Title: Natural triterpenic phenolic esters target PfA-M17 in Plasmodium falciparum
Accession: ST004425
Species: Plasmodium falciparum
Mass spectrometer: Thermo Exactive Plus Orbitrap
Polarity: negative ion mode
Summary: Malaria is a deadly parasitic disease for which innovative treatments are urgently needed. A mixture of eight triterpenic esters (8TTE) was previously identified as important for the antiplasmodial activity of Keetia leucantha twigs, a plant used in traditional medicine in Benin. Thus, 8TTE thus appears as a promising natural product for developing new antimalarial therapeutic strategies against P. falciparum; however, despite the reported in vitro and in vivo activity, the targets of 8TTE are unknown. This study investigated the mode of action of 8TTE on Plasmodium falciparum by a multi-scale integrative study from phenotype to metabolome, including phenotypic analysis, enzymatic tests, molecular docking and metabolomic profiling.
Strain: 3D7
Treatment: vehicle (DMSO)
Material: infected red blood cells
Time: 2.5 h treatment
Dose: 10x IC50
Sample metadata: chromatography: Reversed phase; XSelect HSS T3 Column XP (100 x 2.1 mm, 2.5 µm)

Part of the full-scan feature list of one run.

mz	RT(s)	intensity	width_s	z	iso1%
314.151	1123	5.6e5	6	-	-
537.352	1124	3.3e6	4	1	32
257.186	1124	2.8e6	6	1	16
383.290	1124	2.5e6	6	1	20
554.378	1124	1.6e6	6	1	32
346.239	1124	7.5e5	6	-	-
482.358	1124	7.3e5	4	-	-
266.211	1124	6.5e5	6	-	-
253.143	1124	6.3e5	4	-	-
350.232	1124	4.7e5	5	-	-
359.206	1124	4.2e5	11	-	-
613.404	1125	2.3e6	4	1	34
575.367	1125	1.9e6	4	1	35
579.399	1125	1.2e6	6	1	27
538.383	1125	1.1e6	7	1	33
358.203	1125	9.5e5	5	-	-
577.383	1125	6.7e5	6	-	-
565.383	1125	6.0e5	7	-	-
594.409	1125	5.2e5	11	-	-
592.394	1125	5.0e5	5	-	-
581.378	1125	5.0e5	7	-	-
599.388	1125	4.3e5	6	-	-
472.148	1125	4.3e5	4	-	-
567.362	1125	4.2e5	7	-	-
332.162	1125	4.0e5	13	-	-
301.211	1126	3.1e6	6	1	18
402.209	1126	9.5e5	5	-	-
382.306	1126	5.9e5	7	-	-
401.213	1126	5.3e5	5	-	-
568.393	1126	4.9e5	6	-	-
571.394	1126	4.8e5	6	-	-
596.425	1126	1.5e6	6	1	34
271.201	1126	9.6e5	19	-	-
610.404	1126	8.1e5	6	1	45
390.284	1126	7.3e5	5	1	27
328.284	1127	3.8e6	6	1	21
607.394	1127	7.2e5	5	-	-
580.430	1127	6.5e5	6	1	30
383.253	1127	3.0e6	6	1	21
290.196	1127	5.5e5	7	-	-
321.217	1128	4.6e5	7	-	-
319.214	1128	7.0e5	6	-	-
318.227	1128	4.8e5	6	-	-
329.207	1129	1.7e6	5	1	18
283.238	1129	1.2e6	6	1	15
380.206	1129	7.7e5	5	-	-
280.154	1129	4.9e5	12	-	-
255.170	1129	8.4e5	6	-	-
484.373	1129	8.0e5	6	1	29
467.107	1129	4.2e5	6	2	63
360.291	1130	9.9e5	5	-	-
297.169	1131	1.4e6	5	1	17
350.196	1131	4.7e5	7	-	-
298.165	1131	3.3e6	12	1	17
293.186	1131	1.2e6	7	1	17
301.220	1132	1.6e6	11	-	-
281.186	1132	1.1e6	7	-	-
317.207	1132	8.9e5	7	-	-
299.149	1132	6.2e5	6	-	-
336.193	1132	4.8e5	8	-	-
482.358	1132	7.7e5	13	-	-
601.477	1132	4.7e5	4	-	-
397.305	1133	2.8e6	8	1	23
458.310	1133	1.0e6	4	1	24
254.211	1133	8.5e5	5	-	-
599.425	1133	6.8e5	6	1	36
327.227	1133	4.2e6	6	1	17
352.188	1133	1.9e6	5	1	16
369.310	1133	1.8e6	6	1	23
267.207	1133	1.7e6	6	1	16
342.191	1133	6.6e5	31	-	-
340.284	1133	4.5e5	12	-	-
404.263	1133	4.5e5	5	-	-
342.300	1134	4.2e6	6	1	21
543.399	1134	1.2e6	4	1	26
283.173	1134	5.6e5	22	-	-
559.393	1135	3.9e6	3	1	33
291.183	1135	1.2e6	14	1	16
489.352	1135	8.4e5	6	1	28
304.212	1135	5.7e5	6	-	-
551.404	1135	5.4e5	7	-	-
556.393	1135	4.6e5	6	-	-
299.185	1135	4.1e5	7	-	-
585.482	1135	4.1e5	8	-	-
345.190	1135	4.0e5	4	-	-
498.389	1135	1.9e6	6	1	26
627.419	1135	1.9e6	4	1	32
469.326	1135	1.4e6	6	1	29
525.388	1135	1.1e6	8	1	27
541.383	1135	1.1e6	6	1	30
278.151	1135	7.5e5	4	-	-
410.289	1135	7.5e5	6	1	29
569.414	1135	5.0e5	6	-	-
569.378	1135	4.4e5	20	-	-
304.167	1136	2.2e6	5	1	16
308.258	1136	2.2e6	5	1	21
495.342	1136	1.6e6	6	1	32
539.368	1136	1.5e6	7	1	26
527.404	1136	8.0e5	6	1	28
497.357	1136	6.6e5	11	-	-
348.199	1136	5.6e5	7	-	-
338.269	1136	3.3e6	5	1	18
372.218	1136	3.2e6	5	1	18
316.230	1136	2.2e6	19	-	-
335.209	1136	1.8e6	10	1	14
542.415	1136	1.7e6	7	1	32
566.414	1136	1.6e6	6	1	32
565.383	1136	1.3e6	7	1	37
537.352	1136	1.2e6	5	1	31
346.177	1136	1.1e6	5	1	22
557.378	1136	1.1e6	8	1	30
250.216	1136	8.6e5	4	-	-
371.221	1136	7.6e5	4	-	-
609.409	1136	7.6e5	6	1	33
607.394	1136	7.3e5	6	1	32
611.425	1136	7.2e5	5	-	-
608.425	1136	7.1e5	5	1	34
551.368	1136	6.8e5	5	-	-
595.430	1136	6.6e5	5	-	-
416.225	1136	5.1e5	6	-	-
563.404	1136	4.7e5	8	-	-
327.180	1136	3.8e5	12	-	-
610.440	1137	1.2e6	5	1	35
523.373	1137	1.1e6	16	-	-
593.414	1137	9.8e5	6	1	32
581.378	1137	8.8e5	6	1	36
299.196	1137	7.6e5	9	-	-
555.362	1137	4.8e5	7	-	-
594.446	1137	3.8e5	6	-	-
623.388	1137	3.8e5	5	-	-
591.399	1138	7.4e5	5	1	33
329.243	1138	2.9e6	7	1	15
368.315	1138	1.6e6	5	1	20
334.248	1138	1.6e6	6	1	23
335.196	1138	5.2e5	6	-	-
342.208	1138	4.1e5	4	-	-
343.211	1139	4.4e5	13	-	-
499.373	1139	3.8e5	16	-	-
384.237	1140	2.2e6	6	1	23
283.238	1140	1.0e6	6	-	-
389.243	1140	9.0e5	6	1	28
311.185	1140	6.0e5	13	-	-
267.170	1140	5.4e5	7	-	-
459.342	1140	3.9e5	6	-	-
281.222	1140	2.9e6	6	1	19
357.274	1140	1.6e6	7	1	21
319.214	1140	9.1e5	6	-	-
429.331	1140	5.1e5	19	-	-
598.441	1140	3.9e5	11	-	-
308.197	1140	3.8e5	4	-	-
451.352	1141	2.9e6	7	1	27
381.274	1141	1.8e6	8	1	25
380.206	1141	1.4e6	4	1	21
415.279	1141	1.1e6	10	1	24
324.180	1142	7.2e5	7	-	-
327.264	1142	6.5e5	7	-	-
581.487	1142	6.2e5	4	-	-
612.529	1142	5.5e5	4	1	38
320.198	1142	4.8e5	8	-	-
374.307	1142	2.8e6	5	1	21
332.243	1142	1.9e6	6	1	20
346.258	1142	1.9e6	6	1	17
313.164	1142	1.9e6	10	1	17
373.310	1142	6.1e5	5	-	-
568.503	1142	5.7e5	7	1	35
554.414	1142	5.5e5	9	-	-
295.154	1143	3.8e5	5	-	-
315.191	1144	7.3e5	5	-	-
652.597	1144	5.2e5	4	-	-
399.357	1144	4.6e5	6	-	-
251.212	1144	4.1e5	4	-	-
294.170	1144	2.6e6	8	1	19
341.195	1144	2.4e6	5	1	19
541.456	1144	1.7e6	4	1	33
483.342	1144	8.0e5	6	1	31
273.170	1144	7.1e5	7	-	-
607.503	1144	6.3e5	4	-	-
344.242	1145	4.1e6	10	1	19
312.216	1145	3.0e6	13	1	19
375.276	1145	1.5e6	8	1	19
541.347	1145	1.1e6	4	1	30
453.368	1145	9.8e5	11	1	29
455.311	1145	9.3e5	6	1	29
310.165	1145	8.9e5	6	-	-
436.305	1145	8.8e5	5	-	-
264.136	1145	8.1e5	6	-	-
308.185	1145	7.2e5	19	-	-
481.399	1145	6.2e5	7	-	-
549.389	1145	6.0e5	5	-	-
568.393	1145	5.3e5	8	-	-
393.347	1145	5.0e5	24	-	-
566.451	1145	4.9e5	7	-	-
550.384	1145	4.6e5	10	-	-
371.261	1145	4.3e5	7	-	-
513.388	1145	4.3e5	17	-	-
309.254	1145	4.0e5	4	-	-
339.227	1145	2.5e6	6	1	21
330.183	1145	1.2e6	5	-	-
275.185	1145	9.8e5	6	-	-
608.388	1145	9.3e5	10	1	36
457.326	1145	9.2e5	5	-	-
521.357	1145	7.7e5	6	1	33
315.179	1145	6.9e5	6	-	-
665.435	1145	5.8e5	6	-	-
579.508	1145	4.7e5	3	-	-
279.170	1145	4.5e5	6	-	-
522.352	1145	4.5e5	11	-	-
625.367	1145	4.4e5	5	-	-
303.191	1145	4.3e5	8	-	-
418.204	1145	4.3e5	14	-	-
652.487	1145	4.2e5	12	-	-
513.425	1145	4.2e5	6	-	-
332.180	1145	4.1e5	6	-	-
521.394	1145	4.0e5	3	-	-
382.258	1146	1.1e6	6	-	-
605.414	1146	8.4e5	4	-	-
262.180	1146	7.8e5	8	-	-
611.388	1146	7.7e5	6	1	31
269.175	1146	6.6e5	4	-	-
379.295	1146	6.5e5	7	-	-
384.310	1146	6.1e5	6	-	-
312.172	1146	4.8e5	7	-	-
385.305	1146	2.9e6	6	1	23
471.342	1146	1.4e6	4	1	29
485.357	1146	9.6e5	4	-	-
408.310	1146	9.0e5	4	-	-
493.362	1146	7.0e5	6	-	-
540.371	1146	4.5e5	4	-	-
535.373	1146	4.1e5	8	-	-
434.264	1147	4.0e6	4	1	24
412.268	1147	2.9e6	6	1	24
629.399	1147	1.8e6	5	1	31
374.243	1147	1.6e6	4	-	-
314.232	1147	1.5e6	17	1	21
537.388	1147	1.5e6	5	1	27
509.393	1147	1.4e6	3	1	29
399.248	1147	1.4e6	7	1	22
577.419	1147	1.2e6	4	1	33
302.188	1147	9.6e5	6	-	-
372.218	1147	9.1e5	5	-	-
582.482	1147	6.9e5	4	-	-
523.409	1147	6.8e5	4	-	-
538.383	1147	6.0e5	12	-	-
650.508	1147	5.8e5	6	-	-
385.233	1147	5.6e5	12	-	-
621.409	1147	5.6e5	5	-	-
334.177	1147	5.4e5	7	-	-
495.378	1147	5.4e5	5	-	-
599.425	1147	5.0e5	6	-	-
314.187	1147	4.9e5	5	-	-
422.289	1147	4.4e5	7	-	-
312.189	1147	4.3e5	8	-	-
636.419	1147	4.1e5	11	-	-
596.498	1147	4.1e5	3	-	-
559.394	1147	2.0e6	4	1	34
285.217	1147	1.5e6	29	-	-
627.419	1147	1.4e6	4	1	32
551.404	1147	1.3e6	4	1	24
573.409	1147	1.3e6	4	1	33
276.159	1147	1.0e6	5	-	-
513.352	1147	8.4e5	4	-	-
458.310	1147	6.8e5	5	-	-
571.394	1147	6.6e5	6	-	-
394.221	1147	6.3e5	9	-	-
556.430	1147	5.7e5	5	-	-
624.492	1147	5.2e5	4	-	-
346.177	1147	4.0e5	5	-	-
288.217	1148	3.3e6	5	1	17
352.188	1148	3.2e6	5	1	18
542.415	1148	6.9e5	5	-	-
540.399	1148	5.9e5	10	-	-
670.462	1148	4.1e5	4	-	-
302.232	1148	3.9e5	7	-	-
322.274	1148	3.8e5	4	-	-
601.404	1149	2.4e6	4	1	30
380.242	1149	2.2e6	6	1	21
584.425	1149	1.3e6	4	1	30
251.175	1149	1.1e6	6	-	-
591.399	1149	1.1e6	6	-	-
404.263	1149	4.6e5	6	-	-
362.216	1149	3.8e5	3	-	-
375.248	1149	2.2e6	8	-	-
543.363	1149	1.5e6	7	1	29
279.206	1149	1.3e6	7	-	-
563.404	1149	1.2e6	5	1	36
607.394	1149	1.2e6	8	-	-
331.178	1149	1.1e6	9	-	-
293.175	1149	9.5e5	5	-	-
327.180	1149	8.7e5	11	-	-
552.399	1149	7.0e5	11	-	-
265.143	1149	6.1e5	4	-	-
580.394	1149	6.0e5	4	-	-
582.409	1149	5.9e5	13	-	-
303.227	1149	5.7e5	4	-	-
671.435	1149	5.0e5	3	-	-
346.202	1149	4.8e5	4	-	-
566.387	1149	4.0e5	5	-	-
596.425	1150	3.9e6	5	1	35
355.222	1150	2.3e6	13	1	20
612.419	1150	1.8e6	8	1	33
373.232	1150	1.6e6	7	1	17
577.383	1150	1.4e6	5	1	33
252.196	1150	1.2e6	11	-	-
525.352	1150	1.1e6	10	1	30
664.451	1150	8.3e5	7	1	40
583.394	1150	7.9e5	7	1	35
585.409	1150	6.5e5	5	-	-
280.227	1150	6.4e5	5	-	-
623.388	1150	4.8e5	10	-	-
649.440	1150	4.3e5	7	-	-
650.434	1150	4.3e5	10	-	-
444.051	1150	4.1e5	3	-	-
592.394	1150	3.2e6	4	1	33
313.212	1150	2.4e6	9	1	18
351.263	1150	2.3e6	6	1	22
648.456	1150	2.1e6	4	1	32
407.253	1150	1.7e6	6	1	22
594.409	1150	1.6e6	6	1	37
609.372	1150	1.4e6	6	1	39
387.240	1150	1.2e6	6	1	22
402.209	1150	1.1e6	6	-	-
610.404	1150	1.0e6	5	1	37
636.492	1150	7.6e5	6	-	-
523.336	1150	6.2e5	6	-	-
620.424	1150	5.3e5	6	-	-
318.227	1151	1.7e6	7	1	19
358.203	1151	1.6e6	6	1	33
343.222	1151	6.0e5	39	-	-
401.213	1151	5.5e5	4	-	-
367.230	1151	3.8e5	6	-	-
315.191	1151	1.9e6	5	1	18
606.409	1151	1.7e6	4	1	36
368.298	1151	6.8e5	16	-	-
555.399	1151	6.6e5	7	-	-
331.222	1151	5.1e5	13	-	-
652.451	1151	4.2e5	10	-	-
414.303	1151	4.0e5	10	-	-
647.424	1151	3.7e5	3	-	-
311.197	1152	7.0e5	15	-	-
624.419	1152	5.6e5	10	-	-
255.170	1152	5.6e5	7	-	-
622.403	1152	4.9e5	8	-	-
366.227	1152	1.6e6	14	-	-
370.222	1152	1.3e6	16	1	21
580.430	1152	1.2e6	6	-	-
409.305	1152	1.2e6	7	1	29
610.440	1152	1.2e6	5	1	29
608.425	1152	6.4e5	8	-	-
387.248	1152	5.6e5	10	-	-
609.482	1152	5.4e5	3	-	-
451.316	1152	4.9e5	6	-	-
399.357	1152	4.8e5	6	-	-
312.280	1152	4.0e5	8	-	-
351.204	1152	3.9e5	8	-	-
332.206	1152	3.8e5	4	-	-
278.175	1153	3.8e6	6	1	17
335.209	1153	2.1e6	10	1	16
622.513	1153	1.5e6	4	1	38
386.289	1153	7.7e5	5	-	-
626.435	1153	6.9e5	7	-	-
540.435	1153	5.2e5	4	-	-
418.313	1153	4.9e5	4	-	-
594.446	1153	4.9e5	10	-	-
629.508	1153	4.5e5	4	-	-
370.235	1153	4.3e5	3	-	-
335.196	1153	4.0e5	11	-	-
356.279	1153	4.0e5	4	-	-
608.497	1153	3.8e5	3	-	-
596.534	1154	3.1e6	4	1	38
371.289	1154	2.9e6	4	1	21
367.295	1154	2.8e6	17	-	-
313.248	1154	2.7e6	5	1	19
423.321	1154	2.0e6	12	1	28
645.456	1154	1.6e6	3	1	40
344.257	1154	1.0e6	4	-	-
612.529	1154	8.4e5	4	-	-
368.206	1154	8.2e5	6	-	-
541.456	1154	7.0e5	5	-	-
345.193	1154	6.1e5	6	-	-
625.586	1154	5.9e5	3	-	-
317.198	1154	5.7e5	4	-	-
351.221	1154	5.2e5	3	-	-
568.503	1154	5.0e5	4	-	-
277.191	1154	4.5e5	21	-	-
324.180	1154	4.1e5	12	-	-
568.466	1154	3.9e5	2	-	-
418.242	1154	3.7e5	5	-	-
425.336	1154	1.9e6	5	1	26
373.310	1154	1.8e6	4	1	19
311.233	1154	1.8e6	8	1	19
349.224	1154	1.5e6	4	-	-
581.487	1154	1.2e6	3	-	-
661.561	1154	1.2e6	3	1	37
258.170	1154	7.4e5	6	-	-
511.420	1154	6.6e5	3	-	-
626.545	1154	6.1e5	3	-	-
333.194	1154	5.8e5	8	-	-
307.238	1154	5.8e5	5	-	-
347.209	1154	5.4e5	7	-	-
610.513	1154	5.2e5	2	-	-
